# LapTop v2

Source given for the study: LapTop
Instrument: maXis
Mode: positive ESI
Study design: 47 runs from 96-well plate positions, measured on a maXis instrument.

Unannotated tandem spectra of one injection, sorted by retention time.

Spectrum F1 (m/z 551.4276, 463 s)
mz <- c(549.376, 211.094, 548.396, 263.119, 341.307, 415.276, 209.074, 405.258, 267.115, 245.157)
I <- c(1000, 140, 130, 112, 111, 100, 86, 83, 82, 79)

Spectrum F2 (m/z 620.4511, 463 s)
mz <- c(617.426, 618.412, 549.368, 183.118, 397.383, 361.200, 363.178, 477.363, 311.173, 525.305)
I <- c(1000, 462, 230, 187, 171, 167, 151, 135, 133, 131)

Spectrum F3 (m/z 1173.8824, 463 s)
mz <- c(1171.760, 385.198, 605.396, 649.403, 551.390, 661.444, 675.471, 552.412, 645.445, 1170.783)
I <- c(1000, 927, 881, 844, 743, 725, 670, 633, 615, 605)

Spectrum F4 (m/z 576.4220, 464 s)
mz <- c(573.371, 574.380, 573.415, 289.107, 321.169, 508.364, 233.120, 317.186, 507.373, 443.306)
I <- c(1000, 820, 574, 554, 440, 346, 331, 320, 306, 220)

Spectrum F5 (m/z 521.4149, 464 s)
mz <- c(519.363, 209.111, 265.139, 243.162, 313.276, 335.252, 461.374, 47.035, 423.863, 470.249)
I <- c(1000, 679, 496, 474, 426, 284, 220, 216, 205, 202)

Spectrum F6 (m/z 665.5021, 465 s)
mz <- c(663.476, 351.174, 211.093, 505.346, 662.461, 477.352, 407.239, 125.096, 461.323, 661.451)
I <- c(1000, 236, 179, 148, 144, 142, 138, 131, 107, 102)

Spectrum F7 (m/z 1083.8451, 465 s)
mz <- c(552.397, 551.389, 1081.710, 573.378, 1080.729, 501.343, 587.411, 305.162, 1080.228, 566.416)
I <- c(1000, 862, 595, 589, 561, 483, 483, 445, 434, 417)

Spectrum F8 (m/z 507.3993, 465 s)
mz <- c(400.435, 504.418, 505.295, 505.446, 504.366, 505.380, 149.099, 263.097, 133.104, 192.108)
I <- c(1000, 855, 790, 737, 724, 711, 684, 658, 645, 632)

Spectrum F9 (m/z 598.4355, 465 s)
mz <- c(533.381, 595.415, 596.397, 534.388, 189.130, 387.720, 532.857, 548.388, 596.432, 181.127)
I <- c(1000, 769, 441, 355, 328, 241, 234, 234, 234, 226)

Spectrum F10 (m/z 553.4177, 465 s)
mz <- c(551.390, 211.092, 550.382, 545.610, 550.422)
I <- c(1000, 80, 72, 44, 40)

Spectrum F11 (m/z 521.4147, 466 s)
mz <- c(519.361, 209.120, 262.143, 193.127, 239.726, 391.244, 127.114, 365.399, 151.078, 279.164)
I <- c(1000, 810, 240, 214, 210, 210, 206, 206, 195, 195)

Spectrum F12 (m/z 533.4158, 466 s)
mz <- c(195.104, 251.124, 339.291, 531.360, 292.165, 338.960, 515.336, 109.103, 105.071, 413.488)
I <- c(1000, 791, 687, 643, 478, 452, 452, 444, 426, 426)

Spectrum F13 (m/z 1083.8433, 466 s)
mz <- c(589.429, 591.410, 1081.720, 1080.706, 577.410, 590.408, 576.395, 1079.741, 633.462, 1082.203)
I <- c(1000, 991, 928, 838, 784, 775, 757, 685, 676, 640)

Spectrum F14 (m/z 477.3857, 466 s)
mz <- c(475.343, 291.143, 337.227, 355.234, 173.087, 102.922, 279.113, 191.115, 327.119, 190.047)
I <- c(1000, 833, 819, 806, 778, 708, 694, 667, 667, 653)

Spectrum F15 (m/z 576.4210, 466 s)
mz <- c(573.409, 317.169, 574.398, 573.467, 321.163, 319.153, 318.181, 223.091, 291.187, 251.126)
I <- c(1000, 872, 867, 596, 503, 478, 468, 448, 448, 409)

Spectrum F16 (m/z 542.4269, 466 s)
mz <- c(317.170, 173.156, 540.370, 429.277, 313.197, 370.261, 477.348, 289.180, 175.137, 540.437)
I <- c(1000, 647, 445, 383, 299, 299, 261, 249, 226, 226)

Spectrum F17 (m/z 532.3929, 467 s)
mz <- c(277.146, 195.100, 251.125, 529.395, 191.105, 529.352, 529.672, 309.194, 484.155, 494.828)
I <- c(1000, 628, 492, 476, 466, 367, 335, 314, 314, 309)

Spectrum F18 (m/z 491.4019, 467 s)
mz <- c(235.131, 489.354, 154.112, 278.336, 191.109, 262.172, 127.112, 458.717, 233.117, 145.104)
I <- c(1000, 254, 142, 142, 139, 139, 137, 137, 134, 129)

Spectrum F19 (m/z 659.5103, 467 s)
mz <- c(657.468, 267.152, 401.229, 657.656, 656.448, 361.184, 407.240, 227.128, 231.140, 599.443)
I <- c(1000, 667, 498, 457, 370, 315, 311, 297, 297, 297)

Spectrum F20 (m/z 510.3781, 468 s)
mz <- c(467.349, 468.352, 507.364, 508.368, 207.099, 508.413, 345.168, 441.339, 443.314, 431.984)
I <- c(1000, 586, 280, 267, 186, 147, 143, 122, 122, 120)

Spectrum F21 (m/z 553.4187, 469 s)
mz <- c(551.389, 489.348, 550.372, 233.115, 550.432, 251.124, 551.732, 301.156, 488.368, 311.131)
I <- c(1000, 685, 477, 462, 413, 318, 235, 231, 223, 216)

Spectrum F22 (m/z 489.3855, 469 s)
mz <- c(233.114, 234.118, 235.127, 487.368, 379.252, 160.211, 218.226, 211.094, 389.150, 486.342)
I <- c(1000, 219, 43, 40, 36, 26, 25, 24, 24, 24)

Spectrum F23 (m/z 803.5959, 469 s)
mz <- c(413.265, 414.268, 301.142, 801.556, 415.272, 489.354, 800.533, 189.016, 302.141, 501.281)
I <- c(1000, 296, 166, 70, 52, 42, 34, 32, 29, 27)

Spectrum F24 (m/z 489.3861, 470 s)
mz <- c(233.115, 234.118, 134.107, 379.253, 229.767, 92.963, 487.832, 120.093, 235.126, 486.335)
I <- c(1000, 141, 34, 25, 24, 23, 22, 22, 22, 22)

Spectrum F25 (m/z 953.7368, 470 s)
mz <- c(489.355, 233.116, 490.361, 491.360, 951.687, 950.617, 234.122, 477.359, 429.288, 951.622)
I <- c(1000, 740, 373, 219, 176, 170, 162, 158, 153, 143)

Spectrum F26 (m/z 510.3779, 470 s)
mz <- c(467.350, 443.305, 507.373, 508.376, 468.348, 231.107, 467.451, 440.085, 480.176, 114.062)
I <- c(1000, 633, 572, 402, 395, 209, 186, 183, 183, 177)

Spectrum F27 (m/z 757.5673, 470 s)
mz <- c(365.137, 754.526, 754.154, 503.295, 489.354, 755.506, 754.243, 738.234, 417.218, 689.460)
I <- c(1000, 1000, 912, 686, 679, 667, 654, 585, 465, 465)

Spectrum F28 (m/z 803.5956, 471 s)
mz <- c(801.539, 413.268, 414.274, 301.137, 800.170, 677.415, 545.345, 477.357, 401.253, 695.813)
I <- c(1000, 357, 346, 274, 263, 252, 230, 213, 211, 194)

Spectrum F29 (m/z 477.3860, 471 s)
mz <- c(470.668, 475.327, 359.165, 419.275, 318.211, 336.005, 472.344, 387.153, 273.109, 171.115)
I <- c(1000, 800, 786, 686, 672, 657, 657, 643, 629, 614)

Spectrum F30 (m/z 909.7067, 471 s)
mz <- c(517.386, 906.590, 907.559, 907.612, 233.115, 905.632, 868.881, 907.660, 575.394, 613.389)
I <- c(1000, 934, 890, 774, 730, 642, 613, 613, 577, 577)
